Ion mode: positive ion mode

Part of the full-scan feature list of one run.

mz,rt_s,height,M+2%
480.239,460,2.4e1,-
135.119,460,2.4e1,-
602.324,460,1.8e1,-
569.361,460,1.5e1,-
597.311,460,1.1e1,-
297.116,460,1.0e1,-
102.026,460,8.1e0,-
133.103,460,2.8e1,-
309.108,460,1.8e1,-
536.144,460,1.1e1,-
102.089,460,9.1e0,-
162.140,461,2.8e1,-
109.100,461,1.1e1,-
268.086,461,3.5e1,-
121.108,461,1.7e1,-
227.137,462,8.1e0,-
171.161,462,5.1e0,-
386.005,462,3.0e0,-
112.965,463,1.7e1,-
237.156,463,1.4e1,-
110.021,463,2.2e1,-
100.013,463,6.0e0,-
130.011,465,6.1e0,-
101.064,466,3.0e0,-
159.969,466,2.2e1,-
114.974,467,1.1e1,-
112.521,467,8.1e0,-
126.966,467,6.1e0,-
100.507,468,1.8e1,-
158.003,468,1.8e1,-
112.959,468,1.5e1,-
156.966,468,1.3e1,-
201.003,468,7.1e0,-
115.967,469,2.0e1,-
153.983,470,1.3e1,-
139.989,471,2.2e1,-
185.989,471,6.1e0,-
550.315,472,3.4e1,-
111.522,472,1.3e1,-
199.984,472,8.4e0,-
159.966,473,1.5e1,-
607.304,473,1.2e1,-
301.252,474,3.3e1,-
117.966,474,1.1e1,-
638.245,475,3.9e1,-
117.939,476,8.9e0,-
171.997,476,1.5e1,-
101.011,476,5.1e0,-
140.994,477,9.9e0,-
115.966,478,2.3e1,-
143.960,478,1.7e1,-
417.253,478,7.1e0,-
169.982,478,2.2e1,-
145.933,478,1.5e1,-
153.976,478,4.1e0,-
139.984,479,1.8e1,-
110.019,479,3.4e1,-
184.986,480,2.2e1,-
257.234,481,1.4e1,-
117.961,481,8.1e0,-
129.957,481,4.1e0,-
125.968,481,5.1e0,-
178.996,481,3.0e0,-
114.973,482,8.6e0,-
182.985,482,1.7e1,-
100.509,484,2.7e1,-
111.984,484,2.7e1,-
149.955,484,9.1e0,-
126.959,484,8.1e0,-
102.094,484,7.1e0,-
116.977,484,4.1e0,-
149.125,484,3.0e0,-
139.995,486,1.9e1,-
145.955,486,6.7e0,-
467.268,486,5.1e0,-
113.017,486,9.1e0,-
101.505,486,4.1e0,-
164.005,486,3.0e0,-
150.027,486,3.0e0,-
143.960,487,1.7e1,-
158.005,488,1.3e1,-
149.028,488,1.5e1,-
243.899,489,9.1e0,-
114.973,489,9.1e0,-
245.890,489,5.1e0,-
139.995,490,1.4e1,-
144.987,490,8.1e0,-
569.158,490,5.1e0,-
124.956,490,4.1e0,-
112.960,491,1.9e1,-
117.963,491,1.1e1,-
102.090,491,6.9e0,-
125.970,491,3.0e0,-
159.970,492,1.7e1,-
109.518,492,3.0e0,-
154.993,492,2.7e1,-
111.520,492,1.8e1,-
112.517,492,1.1e1,-
102.095,492,7.1e0,-
187.956,493,7.7e0,-
163.987,493,4.1e0,-
102.014,494,7.1e0,-
110.521,494,4.1e0,-
241.891,495,2.3e1,-
183.988,495,3.0e0,-
113.018,495,1.2e1,-
147.972,497,4.1e0,-
258.890,497,1.3e1,-
250.173,497,8.1e0,-
142.963,497,6.1e0,-
241.887,498,2.9e1,-
228.201,498,2.9e1,-
124.964,498,6.1e0,-
175.147,498,5.1e0,-
111.518,499,1.8e1,-
113.011,499,7.1e0,-
117.940,499,5.5e0,-
130.015,499,9.3e0,-
171.991,500,1.6e1,-
143.962,500,1.5e1,-
102.119,501,4.1e0,-
158.003,502,2.0e1,-
114.972,502,1.2e1,-
485.286,502,3.0e0,-
149.952,503,1.1e1,-
275.888,503,8.1e0,-
176.971,504,6.1e0,-
101.508,504,5.1e0,-
140.993,504,1.6e1,-
112.519,504,9.1e0,-
143.966,505,1.9e1,-
111.522,505,1.8e1,-
236.942,505,1.0e1,-
147.967,505,7.6e0,-
143.041,506,6.1e0,-
111.986,506,2.7e1,-
127.968,506,5.1e0,-
101.012,506,4.1e0,-
156.971,507,1.8e1,-
188.974,507,5.1e0,-
100.509,508,2.7e1,-
274.878,508,4.9e0,-
254.938,508,3.0e0,-
102.505,508,3.0e0,-
179.066,508,3.0e0,-
497.314,509,1.3e1,-
114.976,509,8.1e0,-
129.956,509,5.9e0,-
131.977,511,4.5e0,-
125.970,511,4.1e0,-
303.889,511,1.3e1,-
149.951,511,9.8e0,-
100.009,511,6.1e0,-
243.901,511,5.1e0,-
113.014,512,1.2e1,-
131.967,512,5.1e0,-
115.967,513,2.3e1,-
242.891,513,6.1e0,-
114.970,513,1.1e1,-
102.016,513,6.1e0,-
111.517,514,9.7e0,-
127.962,514,4.1e0,-
101.075,514,3.0e0,-
185.975,514,5.1e0,-
550.327,514,3.0e0,-
115.963,515,1.8e1,-
131.971,515,6.1e0,-
169.977,516,1.4e1,-
153.984,516,9.1e0,-
126.959,516,5.1e0,-
141.014,517,4.2e0,-
172.986,517,4.1e0,-
117.935,517,7.0e0,-
498.320,517,4.1e0,-
160.960,517,4.1e0,-
102.129,518,5.1e0,-
169.983,518,2.1e1,-
171.998,518,1.3e1,-
143.956,518,1.0e1,-
101.008,518,4.1e0,-
143.963,519,1.9e1,-
158.005,519,1.4e1,-
172.986,519,4.1e0,-
131.962,519,3.4e0,-
102.030,520,6.1e0,-
102.089,520,5.1e0,-
151.954,520,3.0e0,-
1461.365,521,6.3e0,-
102.013,521,5.1e0,-
113.019,521,9.1e0,-
100.010,521,7.1e0,-
143.046,521,4.1e0,-
114.974,522,1.3e1,-
111.987,522,3.0e1,-
258.894,524,1.7e1,-
568.254,524,3.0e0,-
139.988,524,3.3e1,-
149.949,524,6.1e0,-
154.995,525,2.1e1,-
159.964,525,1.8e1,-
